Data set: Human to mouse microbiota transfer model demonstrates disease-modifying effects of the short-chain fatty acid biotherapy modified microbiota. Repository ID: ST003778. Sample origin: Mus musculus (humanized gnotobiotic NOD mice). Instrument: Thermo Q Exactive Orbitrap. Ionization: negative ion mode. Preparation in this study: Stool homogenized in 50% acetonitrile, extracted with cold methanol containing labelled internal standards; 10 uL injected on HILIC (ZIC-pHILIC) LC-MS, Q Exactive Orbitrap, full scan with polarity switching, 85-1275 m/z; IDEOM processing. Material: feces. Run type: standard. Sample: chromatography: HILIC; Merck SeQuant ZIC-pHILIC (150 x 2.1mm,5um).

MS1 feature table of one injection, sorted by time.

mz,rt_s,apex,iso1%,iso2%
706.7256,1095,3.5e4,-,-
535.7872,1095,3.1e4,62,-
252.8928,1096,6.9e4,-,-
423.8309,1096,5.1e4,-,-
518.7977,1096,3.9e4,-,-
482.8067,1096,3.7e4,-,-
388.8329,1097,1.1e5,-,-
362.8553,1098,9.2e4,-,-
449.8027,1098,3.0e4,-,-
98.9668,1098,2.1e5,-,-
379.8495,1098,6.9e4,-,-
440.8187,1098,4.5e4,-,-
476.8105,1098,3.3e4,-,-
465.8173,1099,5.8e4,-,-
323.8639,1099,3.4e4,-,-
420.8219,1100,4.6e4,-,-
376.8412,1100,3.9e4,-,-
568.7745,1100,3.6e4,-,-
387.8372,1102,6.1e4,-,-
473.8046,1102,4.8e4,-,-
429.8243,1102,4.0e4,-,-
451.8153,1102,3.1e4,-,-
390.8442,1103,5.2e4,-,-
459.8000,1103,3.3e4,-,-
326.8680,1104,7.3e4,-,-
406.9982,1104,5.7e4,-,-
367.8394,1104,4.8e4,-,-
334.8563,1104,4.4e4,-,-
572.7523,1104,3.7e4,-,-
432.8330,1104,3.6e4,-,-
382.8568,1105,5.7e4,-,-
415.8445,1105,5.1e4,-,-
409.8254,1105,4.6e4,-,-
325.8537,1105,3.3e4,-,-
412.8348,1106,5.3e4,-,-
337.8619,1106,5.1e4,-,-
317.8662,1106,5.0e4,-,-
181.0138,1107,1.6e5,-,-
470.8130,1107,4.1e4,-,-
385.0164,1108,1.1e5,-,-
359.8526,1108,9.4e4,-,-
309.8786,1108,9.2e4,-,-
356.8437,1108,4.5e4,-,-
552.7578,1108,3.3e4,-,-
586.7475,1108,3.0e4,-,-
491.7895,1109,3.4e4,-,-
276.8926,1110,8.0e4,-,-
329.8746,1110,7.5e4,-,-
323.8593,1110,3.6e4,-,-
314.8583,1110,3.5e4,-,-
486.7831,1110,3.4e4,-,-
303.8620,1110,3.4e4,-,-
455.7955,1110,3.2e4,-,-
355.8472,1110,3.0e4,-,-
436.8356,1111,1.0e5,-,-
306.8703,1111,8.5e4,-,-
347.8584,1111,4.2e4,-,-
335.8509,1111,3.9e4,-,-
378.8319,1111,3.4e4,-,-
427.8074,1112,3.2e4,-,-
256.8960,1113,5.9e4,-,-
423.8058,1113,3.8e4,-,-
100.9948,1114,3.2e4,-,-
94.9915,1114,3.2e4,-,-
329.8540,1115,3.9e4,-,-
343.8371,1115,3.2e4,-,-
415.8169,1116,3.6e4,-,-
311.8703,1116,3.6e4,-,-
240.8794,1117,1.2e5,-,-
508.7679,1117,5.5e4,-,-
294.8760,1117,5.4e4,-,-
362.8381,1117,5.0e4,-,-
218.8892,1118,4.7e4,-,-
98.9640,1118,4.5e4,-,-
514.7578,1118,3.9e4,-,-
316.8399,1119,4.6e4,-,-
202.9248,1119,4.5e4,-,-
289.8555,1119,4.0e4,-,-
658.6711,1120,5.7e4,-,-
509.7512,1120,4.9e4,-,-
436.7790,1120,4.8e4,-,-
422.8043,1120,4.3e4,-,-
341.8471,1120,3.5e4,-,-
242.8901,1120,3.3e4,-,-
118.9510,1120,3.1e4,-,-
414.8031,1120,3.1e4,-,-
96.9489,1121,7.6e4,-,-
280.8724,1121,6.9e4,-,-
437.7907,1121,5.2e4,-,-
449.7778,1121,4.1e4,-,-
294.8487,1122,1.7e5,-,-
120.9378,1122,9.5e4,-,-
382.8130,1122,7.6e4,-,-
98.9638,1122,5.3e4,-,-
293.8601,1122,3.9e4,-,-
376.7967,1122,3.8e4,-,-
418.7779,1123,6.7e4,-,-
508.7640,1123,6.1e4,-,-
620.7192,1123,5.0e4,-,-
560.7099,1123,5.0e4,-,-
576.7574,1123,4.3e4,-,-
399.7971,1123,3.7e4,-,-
549.2951,1123,3.6e4,-,-
588.7031,1123,3.5e4,-,-
506.7451,1123,3.4e4,-,-
496.7552,1123,3.4e4,-,-
536.7446,1123,3.3e4,-,-
396.7870,1124,1.8e5,-,-
402.8039,1124,1.7e5,-,-
360.8190,1124,1.2e5,-,-
494.7568,1124,1.1e5,-,-
196.9235,1124,7.5e4,-,-
158.0094,1124,6.5e4,-,-
262.8686,1124,5.5e4,-,-
598.7392,1124,4.1e4,-,-
394.8078,1124,3.9e4,-,-
379.8278,1124,3.4e4,-,-
568.7302,1124,3.4e4,-,-
451.7897,1124,3.3e4,-,-
136.9401,1124,3.0e4,-,-
358.8416,1124,2.3e5,-,-
180.9424,1124,2.1e5,-,-
136.9525,1124,1.7e5,-,-
456.8081,1124,1.4e5,-,-
478.7898,1124,1.4e5,-,-
328.8295,1124,6.8e4,-,-
96.9533,1124,6.8e4,-,-
530.7345,1124,5.1e4,-,-
519.7467,1124,4.5e4,-,-
312.8615,1124,4.0e4,-,-
497.7661,1124,3.9e4,-,-
160.9303,1124,3.8e4,-,-
252.9146,1124,3.7e4,-,-
176.9330,1124,3.6e4,-,-
308.8642,1124,3.5e4,-,-
438.7821,1124,3.2e4,-,-
154.9133,1124,3.1e4,-,-
538.7183,1125,1.0e5,-,-
232.8737,1125,8.8e4,-,-
96.9509,1125,6.8e4,-,-
210.9722,1125,5.6e4,-,-
232.8842,1125,5.2e4,-,-
450.7929,1125,4.3e4,-,-
426.8001,1125,4.0e4,-,-
664.6829,1125,3.7e4,-,-
736.6487,1125,3.7e4,-,-
329.8302,1125,3.3e4,-,-
520.7412,1125,3.3e4,-,-
96.9726,1125,3.3e4,-,-
306.8541,1125,3.2e4,-,-
516.7387,1126,1.2e5,28,-
352.8223,1126,9.1e4,-,-
330.8417,1126,7.6e4,-,-
522.7519,1126,7.6e4,-,-
442.7966,1126,5.2e4,-,-
334.8400,1126,4.6e4,-,-
524.7431,1126,4.5e4,-,-
587.7061,1126,4.4e4,-,-
192.9479,1126,4.1e4,-,-
319.8576,1126,3.7e4,-,-
642.7042,1126,3.6e4,-,-
277.8611,1126,3.4e4,-,-
580.7184,1126,3.3e4,-,-
413.8062,1126,3.1e4,-,-
296.8469,1126,3.1e4,-,-
385.7998,1126,3.1e4,-,-
374.8044,1127,1.6e5,-,-
134.9159,1127,1.4e5,-,-
276.8470,1127,1.1e5,-,-
500.7722,1127,1.0e5,-,-
314.8764,1127,9.2e4,-,-
218.9052,1127,8.8e4,-,-
544.7347,1127,8.1e4,-,-
97.9594,1127,7.7e4,-,-
472.7724,1127,7.1e4,40,-
448.7826,1127,5.0e4,-,-
445.7740,1127,4.9e4,-,-
310.8478,1127,4.7e4,-,-
340.8272,1127,4.1e4,-,-
325.8220,1127,3.8e4,-,-
501.7676,1127,3.6e4,-,-
433.8029,1127,3.4e4,-,-
261.8730,1127,3.2e4,-,-
336.8589,1128,2.1e5,-,-
614.7080,1128,5.2e4,64,-
460.7683,1128,4.8e4,-,-
680.6530,1128,4.6e4,-,-
447.7905,1128,4.0e4,-,-
576.7164,1128,3.4e4,-,-
427.7992,1128,3.3e4,-,-
270.9253,1128,3.2e4,-,-
429.8071,1128,3.1e4,-,-
257.8644,1129,7.7e4,-,-
331.8398,1129,5.3e4,-,-
274.8554,1129,5.0e4,-,-
519.7442,1129,4.0e4,-,-
527.7302,1129,3.8e4,-,-
505.7513,1129,3.8e4,-,-
309.8542,1129,3.7e4,-,-
259.8775,1129,3.5e4,-,-
